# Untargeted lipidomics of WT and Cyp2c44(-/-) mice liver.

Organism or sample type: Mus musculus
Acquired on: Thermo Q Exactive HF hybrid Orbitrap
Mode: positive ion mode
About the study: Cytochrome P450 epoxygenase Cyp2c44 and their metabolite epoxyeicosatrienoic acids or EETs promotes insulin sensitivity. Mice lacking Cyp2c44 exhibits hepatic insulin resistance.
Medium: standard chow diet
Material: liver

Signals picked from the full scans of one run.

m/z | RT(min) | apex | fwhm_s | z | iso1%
272.149 | 0.58 | 9.9e5 | 44 | - | -
278.160 | 0.58 | 9.6e5 | 36 | - | -
276.181 | 0.58 | 8.8e5 | 44 | - | -
202.216 | 0.86 | 1.8e6 | 42 | - | -
203.223 | 0.92 | 3.1e6 | 43 | 1 | 11
243.183 | 1.26 | 2.6e6 | 4 | 2 | 28
485.358 | 1.26 | 1.3e6 | 5 | 1 | 30
292.202 | 1.26 | 1.1e6 | 6 | - | -
204.171 | 1.29 | 7.7e6 | 11 | 1 | 10
200.175 | 1.29 | 1.3e6 | 13 | - | -
271.213 | 1.29 | 8.7e5 | 10 | - | -
225.207 | 1.31 | 2.4e6 | 12 | 1 | 12
241.202 | 1.31 | 1.9e6 | 9 | - | -
331.234 | 1.31 | 1.5e6 | 12 | - | -
964.785 | 1.31 | 1.0e6 | 7 | - | -
702.864 | 1.33 | 8.5e6 | 7 | 1 | 13
420.885 | 1.33 | 7.5e6 | 7 | 1 | 6
378.900 | 1.33 | 7.2e6 | 8 | 1 | 6
352.897 | 1.33 | 6.9e6 | 8 | 1 | 5
446.887 | 1.33 | 6.6e6 | 7 | 1 | 6
770.852 | 1.33 | 6.3e6 | 7 | 1 | 12
488.872 | 1.33 | 6.1e6 | 7 | 1 | 7
310.913 | 1.33 | 4.9e6 | 8 | - | -
556.860 | 1.33 | 4.9e6 | 7 | 1 | 10
514.874 | 1.33 | 4.7e6 | 7 | - | -
838.840 | 1.33 | 4.4e6 | 7 | 1 | 17
624.848 | 1.33 | 3.9e6 | 7 | 1 | 12
284.910 | 1.33 | 3.6e6 | 8 | - | -
582.862 | 1.33 | 3.4e6 | 7 | - | -
202.180 | 1.33 | 3.2e6 | 8 | 1 | 13
692.836 | 1.33 | 3.0e6 | 7 | 1 | 14
906.828 | 1.33 | 2.8e6 | 5 | - | -
650.851 | 1.33 | 2.5e6 | 7 | - | -
760.823 | 1.33 | 2.5e6 | 7 | - | -
974.814 | 1.33 | 2.1e6 | 5 | - | -
718.839 | 1.33 | 2.1e6 | 7 | - | -
828.811 | 1.33 | 1.8e6 | 7 | - | -
786.826 | 1.33 | 1.5e6 | 7 | - | -
436.858 | 1.33 | 1.4e6 | 7 | - | -
1042.801 | 1.33 | 1.3e6 | 5 | - | -
368.871 | 1.33 | 1.3e6 | 8 | - | -
896.799 | 1.33 | 1.2e6 | 7 | - | -
286.907 | 1.33 | 1.2e6 | 8 | - | -
854.814 | 1.33 | 1.2e6 | 5 | - | -
504.846 | 1.33 | 1.1e6 | 7 | - | -
640.822 | 1.33 | 1.1e6 | 7 | - | -
572.834 | 1.33 | 1.1e6 | 7 | - | -
239.187 | 1.33 | 1.0e6 | 10 | - | -
1110.788 | 1.33 | 8.7e5 | 5 | - | -
287.208 | 1.34 | 2.9e6 | 9 | 1 | 13
232.897 | 1.34 | 1.7e6 | 8 | - | -
285.228 | 1.34 | 1.6e6 | 8 | - | -
208.130 | 1.34 | 1.2e6 | 9 | - | -
291.070 | 1.34 | 1.1e6 | 8 | - | -
216.171 | 1.37 | 9.5e6 | 12 | 1 | 10
283.213 | 1.37 | 2.2e6 | 12 | 1 | 15
212.176 | 1.37 | 1.9e6 | 11 | 1 | 14
316.985 | 1.37 | 1.5e6 | 6 | - | -
214.141 | 1.37 | 1.5e6 | 8 | - | -
210.050 | 1.37 | 1.3e6 | 8 | - | -
305.157 | 1.37 | 1.2e6 | 15 | - | -
312.041 | 1.37 | 1.1e6 | 7 | - | -
261.131 | 1.39 | 1.5e6 | 14 | - | -
299.208 | 1.40 | 6.7e6 | 5 | 1 | 14
217.105 | 1.40 | 4.7e6 | 8 | 1 | 9
313.223 | 1.40 | 9.1e5 | 6 | - | -
343.234 | 1.42 | 3.3e6 | 5 | - | -
200.145 | 1.42 | 2.6e6 | 9 | - | -
269.197 | 1.42 | 1.7e6 | 5 | - | -
321.190 | 1.42 | 1.6e6 | 11 | - | -
243.218 | 1.44 | 1.3e6 | 7 | - | -
223.094 | 1.44 | 1.0e6 | 7 | - | -
295.115 | 1.45 | 5.2e6 | 9 | 1 | 15
265.105 | 1.45 | 4.5e6 | 7 | - | -
311.089 | 1.45 | 3.6e6 | 6 | - | -
283.115 | 1.45 | 3.3e6 | 7 | - | -
281.079 | 1.45 | 3.3e6 | 6 | - | -
299.089 | 1.45 | 2.7e6 | 5 | - | -
325.105 | 1.45 | 2.4e6 | 8 | - | -
203.223 | 1.45 | 2.0e6 | 8 | - | -
341.157 | 1.46 | 6.9e6 | 8 | - | -
261.228 | 1.46 | 6.8e6 | 7 | 1 | 12
293.136 | 1.46 | 4.7e6 | 7 | - | -
295.094 | 1.46 | 4.7e6 | 6 | - | -
309.131 | 1.46 | 4.3e6 | 9 | - | -
357.131 | 1.46 | 3.8e6 | 7 | - | -
277.105 | 1.46 | 3.6e6 | 7 | - | -
353.157 | 1.46 | 3.2e6 | 14 | - | -
297.132 | 1.46 | 2.9e6 | 12 | - | -
337.125 | 1.46 | 2.8e6 | 7 | - | -
293.078 | 1.46 | 2.4e6 | 6 | - | -
353.100 | 1.46 | 2.3e6 | 7 | - | -
283.094 | 1.46 | 2.0e6 | 8 | - | -
327.120 | 1.46 | 1.9e6 | 8 | - | -
253.105 | 1.46 | 1.8e6 | 7 | - | -
325.126 | 1.46 | 1.7e6 | 7 | - | -
369.131 | 1.46 | 1.6e6 | 13 | - | -
337.105 | 1.46 | 1.5e6 | 11 | - | -
307.094 | 1.46 | 1.4e6 | 6 | - | -
371.146 | 1.46 | 1.3e6 | 5 | - | -
329.136 | 1.46 | 1.3e6 | 7 | - | -
367.136 | 1.46 | 1.3e6 | 5 | - | -
313.105 | 1.46 | 1.2e6 | 5 | - | -
367.115 | 1.46 | 1.2e6 | 6 | - | -
357.151 | 1.46 | 1.1e6 | 6 | - | -
281.099 | 1.46 | 1.1e6 | 4 | - | -
383.146 | 1.46 | 1.1e6 | 26 | - | -
343.115 | 1.46 | 1.0e6 | 8 | - | -
355.136 | 1.46 | 1.0e6 | 6 | - | -
319.115 | 1.46 | 9.2e5 | 5 | - | -
235.094 | 1.46 | 9.0e5 | 3 | - | -
341.100 | 1.46 | 8.9e5 | 3 | - | -
278.160 | 1.48 | 9.6e6 | 11 | 1 | 12
279.120 | 1.48 | 6.3e6 | 6 | 1 | 13
267.121 | 1.48 | 4.2e6 | 10 | - | -
339.141 | 1.48 | 4.2e6 | 9 | - | -
355.115 | 1.48 | 2.4e6 | 8 | - | -
291.120 | 1.48 | 2.4e6 | 7 | - | -
321.131 | 1.48 | 2.4e6 | 11 | - | -
327.142 | 1.48 | 2.3e6 | 12 | - | -
383.168 | 1.48 | 2.3e6 | 13 | - | -
395.167 | 1.48 | 2.3e6 | 11 | - | -
351.141 | 1.48 | 2.1e6 | 8 | - | -
309.110 | 1.48 | 1.5e6 | 6 | - | -
411.141 | 1.48 | 1.4e6 | 11 | - | -
369.152 | 1.48 | 1.3e6 | 10 | - | -
399.141 | 1.48 | 1.1e6 | 22 | - | -
345.131 | 1.48 | 1.0e6 | 7 | - | -
425.157 | 1.48 | 9.5e5 | 7 | - | -
249.110 | 1.48 | 9.1e5 | 3 | - | -
393.152 | 1.48 | 8.8e5 | 7 | - | -
411.162 | 1.48 | 8.7e5 | 6 | - | -
255.123 | 1.49 | 9.3e6 | 11 | 1 | 15
269.138 | 1.49 | 8.9e6 | 12 | 1 | 14
292.175 | 1.49 | 8.0e6 | 11 | - | -
213.112 | 1.49 | 7.6e6 | 11 | 1 | 12
311.147 | 1.49 | 6.6e6 | 10 | 1 | 14
350.217 | 1.49 | 5.0e6 | 12 | - | -
325.163 | 1.49 | 4.4e6 | 20 | - | -
337.162 | 1.49 | 4.2e6 | 9 | - | -
348.165 | 1.49 | 2.9e6 | 11 | - | -
367.173 | 1.49 | 2.7e6 | 17 | - | -
409.183 | 1.49 | 2.4e6 | 12 | - | -
395.204 | 1.49 | 2.4e6 | 12 | - | -
365.157 | 1.49 | 2.2e6 | 12 | - | -
234.134 | 1.49 | 2.2e6 | 10 | - | -
413.216 | 1.49 | 2.1e6 | 24 | - | -
353.136 | 1.49 | 2.0e6 | 7 | - | -
380.191 | 1.49 | 2.0e6 | 10 | - | -
273.133 | 1.49 | 1.9e6 | 11 | - | -
413.178 | 1.49 | 1.7e6 | 12 | - | -
415.194 | 1.49 | 1.6e6 | 10 | - | -
307.115 | 1.49 | 1.5e6 | 8 | - | -
335.146 | 1.49 | 1.5e6 | 11 | - | -
271.117 | 1.49 | 1.4e6 | 10 | - | -
381.152 | 1.49 | 1.4e6 | 9 | - | -
317.125 | 1.49 | 1.3e6 | 7 | - | -
427.194 | 1.49 | 1.3e6 | 14 | - | -
220.118 | 1.49 | 1.3e6 | 9 | - | -
371.168 | 1.49 | 1.3e6 | 11 | - | -
305.135 | 1.49 | 1.2e6 | 5 | - | -
359.169 | 1.49 | 1.1e6 | 8 | - | -
425.178 | 1.49 | 1.1e6 | 9 | - | -
333.191 | 1.49 | 1.1e6 | 6 | - | -
359.146 | 1.49 | 1.1e6 | 6 | - | -
213.207 | 1.49 | 1.1e6 | 5 | - | -
469.203 | 1.49 | 1.1e6 | 9 | - | -
244.118 | 1.49 | 1.0e6 | 7 | - | -
437.177 | 1.49 | 9.8e5 | 7 | - | -
377.157 | 1.49 | 9.6e5 | 7 | - | -
385.162 | 1.49 | 8.9e5 | 4 | - | -
320.170 | 1.50 | 8.7e6 | 11 | 1 | 15
313.163 | 1.50 | 7.9e6 | 11 | - | -
286.165 | 1.50 | 7.2e6 | 15 | 1 | 17
276.144 | 1.50 | 6.9e6 | 11 | - | -
225.112 | 1.50 | 5.5e6 | 15 | - | -
230.139 | 1.50 | 5.0e6 | 10 | - | -
343.174 | 1.50 | 4.1e6 | 18 | - | -
323.147 | 1.50 | 4.0e6 | 11 | - | -
399.199 | 1.50 | 4.0e6 | 12 | - | -
355.174 | 1.50 | 3.6e6 | 12 | - | -
245.138 | 1.50 | 3.5e6 | 11 | - | -
338.217 | 1.50 | 3.2e6 | 12 | - | -
329.158 | 1.50 | 3.0e6 | 11 | - | -
404.191 | 1.50 | 2.4e6 | 16 | - | -
453.209 | 1.50 | 2.3e6 | 15 | - | -
291.180 | 1.50 | 2.1e6 | 11 | - | -
201.112 | 1.50 | 2.0e6 | 12 | - | -
397.162 | 1.50 | 1.6e6 | 19 | - | -
264.180 | 1.50 | 1.6e6 | 11 | - | -
315.143 | 1.50 | 1.6e6 | 11 | - | -
304.139 | 1.50 | 1.6e6 | 11 | - | -
393.188 | 1.50 | 1.4e6 | 15 | - | -
511.250 | 1.50 | 1.4e6 | 24 | - | -
451.193 | 1.50 | 1.3e6 | 12 | - | -
541.261 | 1.50 | 1.1e6 | 11 | - | -
434.202 | 1.50 | 1.1e6 | 9 | - | -
429.210 | 1.50 | 1.1e6 | 12 | - | -
308.206 | 1.50 | 1.1e6 | 7 | - | -
527.245 | 1.50 | 1.0e6 | 11 | - | -
